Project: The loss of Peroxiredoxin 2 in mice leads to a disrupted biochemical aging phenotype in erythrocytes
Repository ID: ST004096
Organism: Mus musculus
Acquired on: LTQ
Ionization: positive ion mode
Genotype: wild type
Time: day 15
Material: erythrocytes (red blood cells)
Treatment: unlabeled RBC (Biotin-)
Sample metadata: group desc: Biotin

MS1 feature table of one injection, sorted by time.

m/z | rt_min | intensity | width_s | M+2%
398.2 | 4.63 | 9.3e3 | 6 | -
612.2 | 4.63 | 8.3e3 | 2 | -
418.3 | 4.64 | 5.0e4 | 3 | -
411.8 | 4.64 | 2.9e4 | 7 | -
261.1 | 4.64 | 2.2e4 | 5 | -
613.2 | 4.64 | 1.8e4 | 2 | -
618.3 | 4.64 | 1.3e4 | 2 | -
423.1 | 4.64 | 9.1e3 | 3 | -
453.2 | 4.64 | 9.0e3 | 5 | -
609.4 | 4.64 | 8.9e3 | 2 | -
452.1 | 4.64 | 8.7e3 | 2 | -
329.2 | 4.64 | 2.3e4 | 8 | -
349.1 | 4.64 | 9.4e3 | 7 | -
632.3 | 4.64 | 7.0e3 | 5 | -
458.8 | 4.65 | 1.4e4 | 2 | -
404.2 | 4.65 | 1.4e4 | 2 | -
630.2 | 4.65 | 1.3e4 | 3 | -
629.2 | 4.65 | 1.3e4 | 1 | -
291.1 | 4.65 | 1.1e4 | 8 | -
624.2 | 4.65 | 6.4e3 | 4 | -
635.3 | 4.65 | 6.4e3 | 7 | -
639.1 | 4.66 | 3.1e4 | 2 | -
414.2 | 4.66 | 7.5e3 | 4 | -
566.0 | 4.66 | 7.3e3 | 6 | -
363.2 | 4.66 | 7.1e3 | 4 | -
370.3 | 4.66 | 7.1e3 | 10 | -
651.3 | 4.67 | 1.7e4 | 2 | -
649.7 | 4.67 | 1.4e4 | 2 | -
645.7 | 4.67 | 1.2e4 | 3 | -
416.2 | 4.67 | 8.3e3 | 6 | -
641.3 | 4.67 | 7.8e3 | 2 | -
175.0 | 4.67 | 4.7e4 | 84 | -
648.3 | 4.67 | 8.7e3 | 3 | -
378.3 | 4.67 | 8.1e3 | 4 | -
524.3 | 4.67 | 7.6e3 | 6 | -
245.1 | 4.68 | 5.9e4 | 2 | -
241.1 | 4.68 | 4.8e4 | 2 | -
240.0 | 4.68 | 2.9e4 | 3 | -
661.0 | 4.68 | 2.7e4 | 2 | -
663.3 | 4.68 | 1.4e4 | 3 | -
534.3 | 4.68 | 1.3e4 | 3 | -
553.4 | 4.68 | 7.0e3 | 2 | -
361.4 | 4.68 | 6.9e3 | 6 | -
282.0 | 4.69 | 3.8e4 | 2 | -
242.2 | 4.69 | 2.6e4 | 2 | -
656.8 | 4.69 | 1.5e4 | 3 | -
542.1 | 4.69 | 9.4e3 | 2 | -
668.3 | 4.69 | 8.8e3 | 3 | -
666.0 | 4.69 | 8.2e3 | 3 | -
532.3 | 4.69 | 7.8e3 | 2 | -
533.5 | 4.69 | 6.7e3 | 3 | -
683.1 | 4.69 | 4.0e4 | 2 | -
673.3 | 4.69 | 1.7e4 | 2 | -
678.9 | 4.69 | 1.7e4 | 2 | -
674.3 | 4.69 | 1.3e4 | 3 | -
551.1 | 4.69 | 1.3e4 | 4 | -
552.2 | 4.69 | 1.1e4 | 3 | -
474.2 | 4.69 | 1.0e4 | 3 | -
504.3 | 4.69 | 6.8e3 | 4 | -
550.2 | 4.70 | 2.3e4 | 3 | -
690.2 | 4.70 | 1.8e4 | 3 | -
494.1 | 4.70 | 1.8e4 | 2 | -
410.2 | 4.70 | 1.6e4 | 4 | -
559.9 | 4.70 | 1.2e4 | 3 | -
555.3 | 4.70 | 8.5e3 | 2 | -
556.5 | 4.70 | 7.9e3 | 1 | -
315.1 | 4.71 | 4.9e4 | 2 | -
694.1 | 4.71 | 3.5e4 | 3 | -
461.3 | 4.71 | 1.6e4 | 2 | -
564.2 | 4.71 | 1.1e4 | 3 | -
365.3 | 4.71 | 8.8e3 | 4 | -
415.4 | 4.71 | 7.1e3 | 8 | -
705.2 | 4.71 | 4.6e4 | 2 | -
569.7 | 4.71 | 3.7e4 | 2 | -
711.9 | 4.71 | 2.1e4 | 3 | -
562.6 | 4.71 | 1.8e4 | 2 | -
343.2 | 4.71 | 1.8e4 | 2 | -
557.2 | 4.71 | 1.6e4 | 3 | -
565.0 | 4.71 | 1.4e4 | 2 | -
692.3 | 4.71 | 1.4e4 | 2 | -
701.7 | 4.71 | 1.2e4 | 2 | -
566.3 | 4.71 | 1.0e4 | 4 | -
922.3 | 4.71 | 9.4e3 | 2 | -
439.2 | 4.71 | 9.4e3 | 5 | -
477.1 | 4.71 | 9.2e3 | 2 | -
425.1 | 4.71 | 8.3e3 | 3 | -
576.6 | 4.72 | 6.3e4 | 2 | -
716.1 | 4.72 | 5.2e4 | 2 | -
577.5 | 4.72 | 4.2e4 | 1 | -
422.5 | 4.72 | 7.7e3 | 3 | -
440.1 | 4.73 | 6.5e4 | 2 | -
586.4 | 4.73 | 5.5e4 | 2 | -
587.3 | 4.73 | 3.5e4 | 2 | -
445.3 | 4.73 | 3.3e4 | 3 | -
580.4 | 4.73 | 2.4e4 | 1 | -
722.8 | 4.73 | 2.3e4 | 2 | -
571.6 | 4.73 | 1.7e4 | 3 | -
574.4 | 4.73 | 1.4e4 | 3 | -
714.2 | 4.73 | 1.3e4 | 2 | -
575.5 | 4.73 | 1.3e4 | 2 | -
347.2 | 4.73 | 1.2e4 | 3 | -
709.9 | 4.73 | 1.1e4 | 2 | -
468.1 | 4.73 | 8.8e3 | 5 | -
734.0 | 4.74 | 2.8e4 | 1 | -
727.4 | 4.74 | 2.2e4 | 3 | -
593.6 | 4.74 | 2.0e4 | 2 | -
599.2 | 4.74 | 1.7e4 | 3 | -
725.1 | 4.74 | 1.4e4 | 2 | -
571.1 | 4.74 | 1.1e4 | 4 | -
720.9 | 4.74 | 8.2e3 | 4 | -
423.5 | 4.74 | 6.7e3 | 3 | -
489.3 | 4.74 | 4.9e4 | 2 | -
589.4 | 4.74 | 2.4e4 | 2 | -
579.8 | 4.74 | 2.2e4 | 4 | -
413.2 | 4.74 | 2.1e4 | 6 | -
592.6 | 4.74 | 2.0e4 | 2 | -
729.2 | 4.74 | 1.6e4 | 2 | -
348.2 | 4.74 | 7.7e3 | 6 | -
406.2 | 4.74 | 6.8e3 | 10 | -
992.8 | 4.74 | 6.4e3 | 2 | -
755.9 | 4.75 | 2.9e4 | 2 | -
411.7 | 4.75 | 2.6e4 | 3 | -
616.8 | 4.75 | 2.3e4 | 3 | -
597.8 | 4.75 | 2.1e4 | 2 | -
747.3 | 4.75 | 1.8e4 | 2 | -
610.2 | 4.76 | 3.4e4 | 2 | -
762.4 | 4.76 | 2.3e4 | 2 | -
766.7 | 4.76 | 2.1e4 | 2 | -
600.1 | 4.76 | 1.2e4 | 3 | -
601.3 | 4.76 | 1.2e4 | 2 | -
293.2 | 4.76 | 1.1e4 | 19 | -
768.4 | 4.76 | 1.0e4 | 4 | -
777.9 | 4.76 | 4.8e4 | 2 | -
624.4 | 4.76 | 4.4e4 | 2 | -
533.3 | 4.76 | 3.5e4 | 3 | -
773.7 | 4.76 | 3.1e4 | 2 | -
785.1 | 4.76 | 2.4e4 | 3 | -
609.3 | 4.76 | 1.8e4 | 3 | -
521.4 | 4.76 | 1.2e4 | 3 | -
405.3 | 4.76 | 8.4e3 | 3 | -
379.0 | 4.76 | 8.0e3 | 3 | -
628.1 | 4.77 | 5.0e4 | 2 | -
627.4 | 4.77 | 2.6e4 | 2 | -
378.3 | 4.77 | 1.2e4 | 3 | -
510.2 | 4.77 | 1.1e4 | 2 | -
519.6 | 4.77 | 6.3e3 | 3 | -
535.5 | 4.78 | 5.6e4 | 3 | -
315.2 | 4.78 | 5.0e4 | 2 | -
307.2 | 4.78 | 4.6e4 | 2 | -
636.6 | 4.78 | 3.9e4 | 2 | -
534.7 | 4.78 | 3.7e4 | 3 | -
633.2 | 4.78 | 3.4e4 | 2 | -
524.9 | 4.78 | 2.4e4 | 2 | -
791.4 | 4.78 | 2.1e4 | 1 | -
539.2 | 4.78 | 1.6e4 | 2 | -
303.2 | 4.78 | 1.4e4 | 2 | -
785.7 | 4.78 | 6.7e3 | 2 | -
543.1 | 4.78 | 6.2e4 | 2 | 23
806.5 | 4.78 | 4.1e4 | 2 | -
537.9 | 4.78 | 2.9e4 | 1 | -
260.1 | 4.78 | 2.8e4 | 2 | -
812.0 | 4.78 | 2.3e4 | 2 | -
193.2 | 4.78 | 2.3e4 | 3 | -
541.0 | 4.78 | 2.2e4 | 2 | -
532.1 | 4.78 | 2.0e4 | 2 | -
540.1 | 4.78 | 1.8e4 | 1 | -
808.3 | 4.78 | 1.3e4 | 3 | -
439.5 | 4.78 | 1.2e4 | 4 | -
545.9 | 4.78 | 1.1e4 | 4 | -
428.3 | 4.78 | 9.5e3 | 2 | -
456.3 | 4.78 | 9.0e3 | 5 | -
663.2 | 4.79 | 5.7e4 | 2 | -
821.9 | 4.79 | 4.7e4 | 2 | -
658.2 | 4.79 | 4.5e4 | 3 | -
817.8 | 4.79 | 4.3e4 | 2 | -
651.1 | 4.79 | 3.8e4 | 2 | -
555.0 | 4.79 | 2.9e4 | 1 | -
824.0 | 4.79 | 2.9e4 | 2 | -
813.2 | 4.79 | 2.6e4 | 2 | -
159.2 | 4.79 | 1.9e4 | 40 | -
423.2 | 4.79 | 8.9e3 | 3 | -
843.9 | 4.80 | 6.3e4 | 1 | -
839.9 | 4.80 | 6.0e4 | 2 | -
654.1 | 4.80 | 5.0e4 | 3 | -
561.4 | 4.80 | 4.9e4 | 2 | -
547.4 | 4.80 | 3.1e4 | 2 | -
832.4 | 4.80 | 2.1e4 | 3 | -
553.0 | 4.80 | 1.8e4 | 2 | -
809.5 | 4.80 | 1.3e4 | 4 | -
371.5 | 4.80 | 1.1e4 | 4 | -
433.3 | 4.80 | 1.0e4 | 3 | -
439.1 | 4.80 | 1.0e4 | 3 | -
672.0 | 4.80 | 6.5e4 | 2 | -
569.3 | 4.80 | 5.9e4 | 1 | -
272.1 | 4.80 | 5.6e4 | 2 | -
850.4 | 4.80 | 4.3e4 | 2 | -
578.3 | 4.80 | 3.5e4 | 2 | -
266.3 | 4.80 | 3.1e4 | 2 | -
835.4 | 4.80 | 2.4e4 | 3 | -
570.8 | 4.80 | 2.3e4 | 3 | -
